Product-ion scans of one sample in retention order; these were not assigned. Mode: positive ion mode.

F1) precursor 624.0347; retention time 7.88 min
331.953 = 3; 393.969 = 2; 413.975 = 2; 455.985 = 4; 475.991 = 3; 477.988 = 6; 540.004 = 11; 558.016 = 4; 622.029 = 100; 624.032 = 3

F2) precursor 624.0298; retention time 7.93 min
393.971 = 3; 415.971 = 2; 455.989 = 2; 475.995 = 3; 477.988 = 7; 540.007 = 13; 541.008 = 2; 558.015 = 5; 622.029 = 100; 624.034 = 3

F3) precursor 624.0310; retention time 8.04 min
393.971 = 4; 413.979 = 3; 415.973 = 4; 455.986 = 4; 475.993 = 4; 477.990 = 7; 540.005 = 17; 558.018 = 6; 622.029 = 100; 624.029 = 3

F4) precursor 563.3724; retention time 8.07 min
155.927 = 10; 205.983 = 10; 318.062 = 10; 337.978 = 10; 360.424 = 11; 459.211 = 10; 471.572 = 12; 485.174 = 11; 486.047 = 10; 563.372 = 100

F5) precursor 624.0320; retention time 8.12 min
393.972 = 3; 413.977 = 3; 455.987 = 4; 475.991 = 3; 477.985 = 4; 540.005 = 13; 541.006 = 3; 558.016 = 6; 622.029 = 100; 624.032 = 3

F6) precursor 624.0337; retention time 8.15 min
393.971 = 4; 413.976 = 2; 415.970 = 3; 455.988 = 2; 475.993 = 3; 477.991 = 6; 540.006 = 13; 558.019 = 5; 622.029 = 100; 624.032 = 3

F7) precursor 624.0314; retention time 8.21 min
393.970 = 4; 413.977 = 2; 415.970 = 3; 455.982 = 4; 475.992 = 4; 477.993 = 4; 540.005 = 15; 558.013 = 5; 622.029 = 100; 624.033 = 3

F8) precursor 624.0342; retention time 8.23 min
393.970 = 3; 415.970 = 2; 455.988 = 3; 475.994 = 3; 477.991 = 6; 540.007 = 11; 541.011 = 2; 558.016 = 6; 622.029 = 100; 624.030 = 3

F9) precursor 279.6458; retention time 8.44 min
104.106 = 55; 112.991 = 47; 118.920 = 26; 124.999 = 43; 136.930 = 84; 162.947 = 61; 180.958 = 46; 184.073 = 100; 192.955 = 31; 210.965 = 25

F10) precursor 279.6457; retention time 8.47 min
104.106 = 52; 112.990 = 44; 118.920 = 44; 125.003 = 27; 136.930 = 69; 162.947 = 55; 180.957 = 39; 184.073 = 100; 192.959 = 24; 198.969 = 25

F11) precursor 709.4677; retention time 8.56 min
104.107 = 16; 184.068 = 13; 240.102 = 15; 270.893 = 14; 391.174 = 13; 452.209 = 13; 520.515 = 14; 608.136 = 13; 628.326 = 14; 709.464 = 100

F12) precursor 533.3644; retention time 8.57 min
130.062 = 11; 262.879 = 8; 269.957 = 9; 311.842 = 8; 327.202 = 7; 344.075 = 7; 352.032 = 9; 467.217 = 11; 494.065 = 8; 533.365 = 100

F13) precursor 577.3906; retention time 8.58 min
155.012 = 12; 184.070 = 13; 237.968 = 12; 266.987 = 12; 281.177 = 13; 341.231 = 13; 350.965 = 11; 483.654 = 13; 553.875 = 14; 577.393 = 100

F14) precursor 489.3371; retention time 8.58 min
155.013 = 7; 296.066 = 12; 313.214 = 7; 327.930 = 8; 337.152 = 8; 356.820 = 8; 431.184 = 12; 440.203 = 7; 441.185 = 8; 489.339 = 100

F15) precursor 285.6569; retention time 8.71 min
104.106 = 32; 112.989 = 23; 118.919 = 36; 135.922 = 22; 136.932 = 100; 162.946 = 43; 184.072 = 87; 192.958 = 31; 198.966 = 27; 210.966 = 27

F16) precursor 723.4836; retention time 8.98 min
129.097 = 10; 267.891 = 10; 280.956 = 9; 383.100 = 8; 453.001 = 8; 478.124 = 8; 502.676 = 8; 523.170 = 8; 623.023 = 8; 723.484 = 100

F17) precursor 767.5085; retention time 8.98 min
110.073 = 18; 201.124 = 13; 216.130 = 14; 337.181 = 10; 488.305 = 10; 497.868 = 10; 621.718 = 11; 681.136 = 11; 689.125 = 10; 767.506 = 100

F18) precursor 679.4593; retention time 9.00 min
104.105 = 9; 194.002 = 7; 503.212 = 6; 520.311 = 6; 545.979 = 6; 576.104 = 6; 580.972 = 6; 599.407 = 7; 622.021 = 14; 679.457 = 100

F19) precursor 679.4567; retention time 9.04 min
121.100 = 9; 341.264 = 10; 369.411 = 9; 438.055 = 10; 518.326 = 9; 518.424 = 12; 525.654 = 9; 556.023 = 9; 622.031 = 16; 679.457 = 100

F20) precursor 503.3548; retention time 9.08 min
104.107 = 4; 123.112 = 4; 182.064 = 4; 206.986 = 4; 269.836 = 5; 302.058 = 4; 326.651 = 5; 459.243 = 5; 501.399 = 4; 503.351 = 100

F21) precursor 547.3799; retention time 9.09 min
184.074 = 24; 184.935 = 8; 339.286 = 9; 441.204 = 11; 459.224 = 9; 475.202 = 10; 477.212 = 7; 485.259 = 7; 486.264 = 12; 547.379 = 100

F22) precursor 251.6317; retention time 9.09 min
118.919 = 52; 136.931 = 100; 140.921 = 13; 153.042 = 12; 167.035 = 10; 186.924 = 10; 192.959 = 18; 211.979 = 11; 212.994 = 12; 214.912 = 11

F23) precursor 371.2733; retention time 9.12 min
107.089 = 8; 145.030 = 7; 179.943 = 8; 194.901 = 7; 230.905 = 7; 247.933 = 9; 281.941 = 7; 355.956 = 8; 368.971 = 8; 371.276 = 100

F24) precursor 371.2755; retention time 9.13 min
136.932 = 8; 147.120 = 9; 169.928 = 8; 201.986 = 8; 204.890 = 8; 209.883 = 9; 276.984 = 8; 334.952 = 8; 369.308 = 9; 371.275 = 100

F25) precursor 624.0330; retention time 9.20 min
331.954 = 3; 393.970 = 3; 415.974 = 2; 455.987 = 3; 475.995 = 4; 477.991 = 6; 540.007 = 16; 558.017 = 6; 622.029 = 100; 624.033 = 3

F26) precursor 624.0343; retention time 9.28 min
331.955 = 2; 393.968 = 3; 413.973 = 3; 415.971 = 2; 475.994 = 4; 477.987 = 6; 540.006 = 12; 558.017 = 4; 622.028 = 100; 624.031 = 2

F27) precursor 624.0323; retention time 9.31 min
393.967 = 2; 413.975 = 2; 455.986 = 3; 475.991 = 3; 477.990 = 4; 540.007 = 11; 541.010 = 2; 558.016 = 4; 622.029 = 100; 624.034 = 3

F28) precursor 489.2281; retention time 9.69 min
118.920 = 37; 136.929 = 28; 150.943 = 79; 168.956 = 100; 206.972 = 30; 339.218 = 44; 457.205 = 27; 473.211 = 34; 475.205 = 36; 489.232 = 30

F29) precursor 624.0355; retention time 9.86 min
393.969 = 3; 413.979 = 3; 415.973 = 2; 455.983 = 3; 475.993 = 3; 477.989 = 6; 540.007 = 14; 558.017 = 5; 622.029 = 100; 624.034 = 2

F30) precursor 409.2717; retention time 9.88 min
113.000 = 100; 155.036 = 11; 169.025 = 84; 228.865 = 13; 232.089 = 14; 232.917 = 12; 287.148 = 12; 321.949 = 11; 333.191 = 11; 359.240 = 14

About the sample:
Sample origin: Homo sapiens
Mass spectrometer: maXis
Preparation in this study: 2013 protocol into aqueous and organic fractions; UPLC-QTOF MS on a maXis instrument.
Material: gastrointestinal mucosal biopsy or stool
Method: aqueous extract, maXis
Study: Human dataset
MassIVE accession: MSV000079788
